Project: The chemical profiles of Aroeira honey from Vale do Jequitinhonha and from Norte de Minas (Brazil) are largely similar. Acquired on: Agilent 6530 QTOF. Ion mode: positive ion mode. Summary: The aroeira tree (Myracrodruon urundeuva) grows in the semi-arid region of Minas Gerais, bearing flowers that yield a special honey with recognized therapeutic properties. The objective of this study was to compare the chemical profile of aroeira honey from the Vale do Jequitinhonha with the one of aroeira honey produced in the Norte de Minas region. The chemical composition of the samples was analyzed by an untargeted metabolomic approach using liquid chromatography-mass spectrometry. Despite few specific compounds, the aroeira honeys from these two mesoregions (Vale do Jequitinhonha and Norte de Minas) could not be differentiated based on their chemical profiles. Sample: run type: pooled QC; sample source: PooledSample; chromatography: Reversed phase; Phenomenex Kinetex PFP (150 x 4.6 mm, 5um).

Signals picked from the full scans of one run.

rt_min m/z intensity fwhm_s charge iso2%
11.42 320.113 1.4e3 5 - -
11.42 332.133 1.4e3 9 - -
11.42 581.103 1.4e3 3 - -
11.42 451.018 1.3e3 6 - -
11.42 403.128 1.3e3 6 - -
11.42 425.166 1.3e3 3 - -
11.42 352.095 1.3e3 5 - -
11.42 179.066 1.2e3 5 - -
11.42 273.000 1.1e3 4 - -
11.42 125.094 1.1e3 24 - -
11.43 130.061 4.9e3 5 - -
11.43 217.031 3.0e3 4 - -
11.43 295.109 1.7e3 5 - -
11.43 369.100 1.7e3 5 - -
11.43 223.061 1.6e3 7 - -
11.43 365.102 1.5e3 18 - -
11.43 359.166 1.4e3 3 - -
11.43 222.017 1.3e3 3 - -
11.44 254.110 3.7e3 4 - -
11.44 427.099 2.3e3 8 - -
11.44 237.034 1.8e3 3 - -
11.44 347.159 1.5e3 8 - -
11.44 198.122 1.5e3 5 - -
11.44 403.189 1.1e3 2 - -
11.45 267.108 2.5e3 5 - -
11.45 331.103 2.3e3 5 - -
11.45 309.122 1.8e3 5 - -
11.45 136.072 1.4e3 7 - -
11.45 384.191 1.2e3 6 - -
11.45 151.071 1.2e3 9 - -
11.45 261.126 1.2e3 14 - -
11.45 493.222 3.3e3 4 1 -
11.45 235.093 2.7e3 6 - -
11.45 133.098 2.6e3 6 - -
11.45 128.947 2.1e3 41 - -
11.45 263.087 1.8e3 6 - -
11.45 159.077 1.2e3 5 - -
11.45 305.093 1.2e3 4 - -
11.45 204.003 1.1e3 5 - -
11.46 247.126 2.8e3 6 - -
11.46 174.086 1.4e3 5 - -
11.46 401.161 1.2e3 4 - -
11.46 211.127 1.2e3 6 - -
11.46 114.088 1.2e3 17 - -
11.47 109.068 2.0e3 14 - -
11.47 205.078 1.5e3 4 - -
11.47 139.072 1.2e3 6 - -
11.48 137.092 1.9e3 5 - -
11.48 126.965 1.2e3 24 - -
11.49 144.040 3.9e3 5 - -
11.49 118.914 2.2e3 4 - -
11.49 201.120 1.6e3 19 - -
11.49 150.122 1.2e3 4 - -
11.49 127.070 1.1e3 19 - -
11.50 333.150 3.4e3 4 - -
11.50 149.056 2.0e3 3 - -
11.50 217.099 1.4e3 7 - -
11.50 145.046 1.2e3 3 - -
11.51 270.084 1.8e3 4 - -
11.51 301.194 1.5e3 6 - -
11.51 105.065 1.5e3 9 - -
11.51 350.097 1.4e3 7 - -
11.51 374.146 1.1e3 4 - -
11.51 118.911 2.0e3 5 - -
11.51 161.055 1.9e3 13 - -
11.51 265.020 1.4e3 14 - -
11.51 317.190 1.2e3 6 - -
11.52 352.094 1.2e3 3 - -
11.53 283.140 4.8e3 5 1 -
11.53 121.052 4.2e3 2 - -
11.53 163.071 2.4e3 7 - -
11.53 198.125 1.8e3 25 - -
11.53 172.035 1.7e3 7 - -
11.53 348.117 1.6e3 13 - -
11.53 141.952 1.1e3 6 - -
11.54 203.050 4.5e3 28 - -
11.54 268.060 1.8e3 9 - -
11.54 195.096 1.2e3 10 - -
11.55 384.201 3.3e3 3 2 -
11.55 136.072 1.8e3 5 - -
11.55 410.174 1.3e3 8 - -
11.55 207.135 1.3e3 7 - -
11.55 111.006 1.3e3 6 - -
11.56 267.115 3.7e3 6 - -
11.56 171.144 3.4e3 4 - -
11.56 377.146 1.8e3 6 - -
11.56 309.119 1.7e3 6 - -
11.56 245.076 1.4e3 5 - -
11.56 288.192 1.3e3 9 - -
11.56 316.144 1.1e3 4 - -
11.56 133.052 1.1e3 4 - -
11.56 515.155 1.1e3 6 - -
11.56 271.106 1.1e3 4 - -
11.56 121.060 4.0e3 3 - -
11.56 331.102 3.2e3 5 - -
11.56 296.125 2.6e3 5 - -
11.56 282.110 2.0e3 6 - -
11.56 225.144 1.6e3 16 - -
11.56 109.061 1.5e3 4 - -
11.56 150.122 1.2e3 7 - -
11.56 489.233 1.2e3 6 - -
11.56 745.417 1.1e3 3 - -
11.57 315.145 4.5e3 4 - -
11.57 255.055 3.8e3 6 - -
11.57 212.086 2.9e3 5 - -
11.57 171.097 2.8e3 7 - -
11.57 171.145 2.5e3 5 - -
11.57 235.089 2.1e3 10 - -
11.57 309.085 1.9e3 4 - -
11.57 213.076 1.9e3 7 - -
11.57 336.115 1.6e3 5 - -
11.57 325.035 1.6e3 3 - -
11.57 297.127 1.5e3 3 - -
11.57 253.105 1.2e3 8 - -
11.57 268.066 1.2e3 3 - -
11.57 280.128 1.2e3 4 - -
11.57 253.139 1.1e3 12 - -
11.58 431.133 4.8e3 4 1 -
11.58 249.037 3.6e3 7 - -
11.58 153.087 2.8e3 7 - -
11.58 185.113 2.7e3 10 - -
11.58 407.120 2.4e3 6 - -
11.58 459.127 2.2e3 4 - -
11.58 157.119 1.9e3 5 - -
11.58 647.227 1.9e3 3 - -
11.58 389.109 1.8e3 4 - -
11.58 505.207 1.8e3 5 1 -
11.58 393.185 1.6e3 5 - -
11.58 438.144 1.6e3 4 - -
11.58 641.214 1.3e3 2 - -
11.58 419.155 1.3e3 5 - -
11.58 194.069 1.3e3 5 - -
11.58 439.156 1.3e3 3 - -
11.58 465.138 1.2e3 4 - -
11.58 479.181 1.1e3 9 - -
11.59 625.247 4.5e3 4 1 -
11.59 603.266 4.3e3 4 1 -
11.59 609.259 3.0e3 4 1 66
11.59 240.134 2.7e3 7 - -
11.59 453.109 2.5e3 3 - -
11.59 153.018 2.1e3 6 - -
11.59 252.104 1.9e3 5 - -
11.59 443.159 1.8e3 3 - -
11.59 251.123 1.6e3 4 - -
11.59 245.087 1.6e3 3 - -
11.59 295.111 1.5e3 5 - -
11.59 195.116 1.1e3 8 - -
11.59 475.095 1.1e3 4 - -
11.60 387.187 3.9e3 5 - -
11.60 395.199 3.1e3 4 - -
11.60 135.077 2.4e3 6 - -
11.60 109.071 1.2e3 5 - -
11.60 417.201 1.2e3 9 - -
11.60 351.131 1.1e3 5 - -
11.60 263.147 1.1e3 4 - -
11.61 361.110 1.8e3 4 - -
11.61 325.112 1.4e3 3 - -
11.61 170.992 1.2e3 31 - -
11.61 321.121 1.2e3 7 - -
11.61 478.167 2.1e3 6 - -
11.61 137.056 1.8e3 7 - -
11.61 281.095 1.5e3 14 - -
11.61 477.820 1.3e3 22 - -
11.61 503.180 1.3e3 4 - -
11.61 110.066 1.2e3 12 - -
11.61 341.262 1.2e3 12 - -
11.62 123.094 3.0e3 23 - -
11.62 232.130 2.1e3 16 - -
11.62 270.114 1.7e3 8 - -
11.62 124.986 1.5e3 9 - -
11.63 641.335 2.2e3 4 - -
11.63 135.114 1.5e3 6 - -
11.63 303.142 1.4e3 5 - -
11.63 261.127 1.2e3 7 - -
11.64 121.049 4.0e3 3 - -
11.64 297.110 2.2e3 3 1 -
11.64 128.139 1.2e3 34 - -
11.64 190.083 1.1e3 4 - -
11.65 149.054 2.3e3 4 - -
11.65 349.086 2.2e3 4 - -
11.65 381.082 1.5e3 5 - -
11.65 279.152 1.5e3 5 - -
11.65 197.114 1.3e3 6 - -
11.65 528.221 1.3e3 4 - -
11.65 231.046 1.1e3 4 - -
11.65 322.102 1.1e3 3 - -
11.65 361.101 1.1e3 3 - -
11.66 294.130 1.5e3 5 - -
11.66 181.051 1.4e3 7 - -
11.66 412.173 1.4e3 9 - -
11.66 186.144 1.3e3 21 - -
11.67 217.076 1.6e3 6 - -
11.67 227.121 4.2e3 5 - -
11.67 223.126 4.1e3 6 - -
11.67 267.112 3.7e3 7 - -
11.67 195.089 2.3e3 4 - -
11.67 159.079 1.4e3 15 - -
11.68 191.100 3.0e3 6 - -
11.68 537.247 2.9e3 4 - -
11.68 351.132 1.1e3 3 - -
11.69 261.099 3.8e3 4 - -
11.69 337.115 2.8e3 5 - -
11.69 313.154 1.5e3 4 - -
11.69 273.164 1.4e3 3 - -
11.69 265.100 1.3e3 2 - -
11.69 124.107 1.2e3 3 - -
11.69 330.168 1.2e3 15 - -
11.69 138.097 1.1e3 15 - -
11.70 243.116 2.4e3 6 - -
11.70 224.137 1.9e3 15 - -
11.70 479.185 1.4e3 5 - -
11.70 293.162 1.3e3 3 - -
11.70 391.133 1.1e3 4 - -
11.71 286.142 1.8e3 3 - -
11.71 201.121 1.3e3 8 - -
11.71 110.069 1.2e3 4 - -
11.71 433.183 1.1e3 5 - -
11.72 373.179 2.8e3 6 - -
11.72 335.144 1.2e3 7 - -
11.72 406.215 4.2e3 5 2 -
11.72 279.156 2.1e3 6 - -
11.72 315.154 2.0e3 4 - -
11.72 318.117 1.9e3 4 - -
11.72 127.070 1.3e3 9 - -
11.72 414.194 1.3e3 2 - -
11.72 186.147 1.2e3 7 - -
11.72 257.132 1.2e3 5 - -
11.72 281.132 1.1e3 9 - -
11.73 353.096 2.0e3 3 - -
11.73 247.127 1.8e3 6 - -
11.73 241.118 1.6e3 3 - -
11.73 432.184 1.5e3 6 - -
11.73 395.194 1.5e3 6 - -
11.73 137.960 1.5e3 20 - -
11.73 121.094 1.3e3 5 - -
11.74 201.118 1.7e3 13 - -
11.74 162.108 1.2e3 24 - -
11.75 410.148 3.2e3 4 1 -
11.75 198.121 1.5e3 2 - -
11.75 186.143 1.3e3 6 - -
11.75 144.076 1.1e3 3 - -
11.76 130.062 3.9e3 5 - -
11.76 450.208 1.7e3 10 - -
11.76 158.055 1.6e3 10 - -
11.76 239.124 1.2e3 9 - -
11.78 344.146 2.3e3 4 - -
11.78 311.106 1.3e3 12 - -
11.78 279.118 1.1e3 9 - -
11.78 211.082 2.4e3 7 - -
11.78 344.142 1.9e3 4 - -
11.78 211.128 1.2e3 6 - -
11.79 359.017 2.8e3 3 - -
11.79 365.108 2.4e3 6 - -
11.79 142.118 1.9e3 4 - -
11.79 227.120 1.7e3 7 - -
11.79 118.911 1.7e3 4 - -
11.79 453.173 1.6e3 5 - -
11.79 323.140 1.6e3 10 - -
11.79 136.073 1.5e3 6 - -
11.79 361.215 1.4e3 12 - -
11.79 223.017 1.3e3 4 - -
11.79 363.163 1.2e3 4 - -
11.79 312.115 1.1e3 9 - -
11.80 203.049 4.5e3 27 - -
11.80 249.038 3.7e3 4 - -
11.80 363.119 3.4e3 5 - -
11.80 232.024 3.4e3 4 - -
11.80 368.094 2.8e3 3 - -
11.80 235.056 2.7e3 4 - -
11.80 194.990 2.6e3 4 - -
11.80 371.062 1.8e3 3 - -
11.80 479.118 1.7e3 3 - -
11.80 384.074 1.6e3 3 - -
11.80 228.059 1.5e3 3 - -
11.80 331.166 1.4e3 14 - -
11.80 195.097 1.3e3 8 - -
11.80 306.100 1.3e3 3 - -
11.80 108.054 1.2e3 4 - -
11.80 376.202 1.2e3 5 - -
11.80 354.175 1.1e3 5 - -
11.80 307.111 1.1e3 6 - -
11.80 355.087 1.1e3 3 - -
11.80 362.099 1.1e3 4 - -
11.81 309.126 4.5e3 5 - -
11.81 469.151 4.2e3 3 1 -
11.81 379.105 3.9e3 4 1 -
11.81 175.020 3.7e3 4 - -
11.81 194.970 2.9e3 4 - -
11.81 221.026 2.5e3 4 - -
11.81 365.028 2.4e3 3 - -
11.81 233.068 2.1e3 5 - -
11.81 402.085 2.0e3 4 - -
11.81 209.045 2.0e3 6 - -
11.81 273.167 1.7e3 7 - -
11.81 364.123 1.6e3 3 - -
11.81 133.098 1.5e3 5 - -
11.81 265.019 1.5e3 6 - -
11.81 207.046 1.5e3 4 - -
11.81 389.201 1.2e3 5 - -
11.81 198.125 1.2e3 3 - -
11.81 361.140 1.2e3 4 - -
11.81 417.196 1.2e3 6 - -
11.82 107.045 3.7e3 4 - -
11.82 262.234 3.6e3 5 - -
11.82 289.097 3.0e3 6 - -
11.82 237.105 2.9e3 6 - -
11.82 325.116 1.5e3 4 - -
11.82 105.039 1.3e3 3 - -
11.82 281.168 1.3e3 12 - -
11.82 292.196 1.3e3 7 - -
11.82 136.109 1.2e3 16 - -
11.82 234.201 1.2e3 3 - -
11.83 283.083 4.6e3 4 1 -
11.83 123.095 3.3e3 14 - -
11.83 111.041 2.6e3 7 - -
11.83 149.090 1.6e3 13 - -
11.83 305.062 1.3e3 6 - -
11.83 391.125 1.1e3 6 - -
11.83 209.113 4.6e3 4 - -
11.83 191.102 3.6e3 4 - -
11.83 246.202 3.4e3 5 - -
11.83 181.118 2.9e3 4 - -
11.83 270.111 1.7e3 11 - -
11.83 269.101 1.5e3 4 - -
11.83 111.088 1.4e3 15 - -
11.83 382.149 1.3e3 5 - -
11.83 373.182 1.2e3 3 - -
11.83 198.144 1.2e3 5 - -
11.83 165.087 1.1e3 13 - -
11.83 127.070 1.1e3 14 - -
11.83 393.142 1.1e3 3 - -
11.84 163.108 3.1e3 4 - -
11.84 153.125 2.1e3 5 - -
11.84 315.105 1.9e3 6 - -
11.84 299.086 1.7e3 6 - -
11.85 243.152 2.3e3 10 - -
11.85 149.092 1.7e3 14 - -
11.85 317.118 1.6e3 5 - -
11.85 185.114 1.4e3 7 - -
11.85 263.120 1.3e3 12 - -
11.85 141.954 1.3e3 22 - -
11.85 136.017 1.3e3 5 - -
11.86 329.168 4.0e3 16 - -
11.86 297.235 3.7e3 6 - -
11.86 428.228 3.7e3 4 2 -
11.86 291.192 3.4e3 10 - -
11.86 264.099 3.4e3 5 - -
11.86 316.114 3.4e3 6 - -
11.86 121.025 3.2e3 15 - -
11.86 393.294 2.7e3 20 1 -
11.86 279.154 2.2e3 13 - -
11.86 161.056 2.0e3 15 - -
11.86 353.147 1.7e3 4 - -
11.86 273.172 1.7e3 4 - -
11.86 265.098 1.6e3 14 - -
11.86 251.123 1.5e3 3 - -
11.86 245.074 1.5e3 12 - -
11.87 441.801 1.6e3 14 - -
11.87 353.299 1.5e3 68 - -
11.87 425.215 1.3e3 3 - -
11.87 233.073 1.2e3 11 - -
11.87 179.137 1.1e3 5 - -
11.88 121.060 4.1e3 10 - -
11.88 333.151 3.8e3 3 - -
11.88 275.118 1.8e3 9 - -
11.88 232.128 1.7e3 5 - -
11.88 151.072 1.5e3 3 - -
11.88 349.177 1.1e3 7 - -
11.88 412.170 2.8e3 5 - -
11.88 275.114 2.7e3 4 1 -
11.88 270.145 1.9e3 3 - -
11.88 581.276 1.8e3 5 - -
11.88 325.267 1.4e3 12 - -
11.88 167.032 1.3e3 6 - -
11.88 454.200 1.2e3 4 - -
11.88 140.982 1.1e3 11 - -
11.89 110.005 2.9e3 36 - -
11.89 441.797 1.2e3 12 - -
11.89 224.140 1.1e3 8 - -
11.90 449.788 2.1e3 27 - -
11.90 421.069 1.3e3 4 - -
11.90 299.158 1.1e3 5 - -
11.90 255.119 1.1e3 13 - -
11.91 304.130 3.8e3 4 - -
11.91 158.150 3.7e3 32 - -
11.91 213.145 3.5e3 6 - -
11.91 365.109 3.0e3 9 - -
11.91 405.102 1.9e3 4 - -
11.91 198.123 1.7e3 10 - -
11.91 943.992 1.5e3 18 - -
11.91 158.056 1.3e3 12 - -
11.91 215.122 1.3e3 9 - -
11.91 349.111 1.1e3 4 - -
11.91 179.066 1.1e3 12 - -
11.92 391.280 2.0e3 26 - -
11.92 228.099 1.8e3 4 - -
11.92 279.061 1.8e3 6 - -
11.92 274.082 1.2e3 4 - -
11.92 249.143 1.2e3 7 - -
11.92 193.153 1.1e3 14 - -
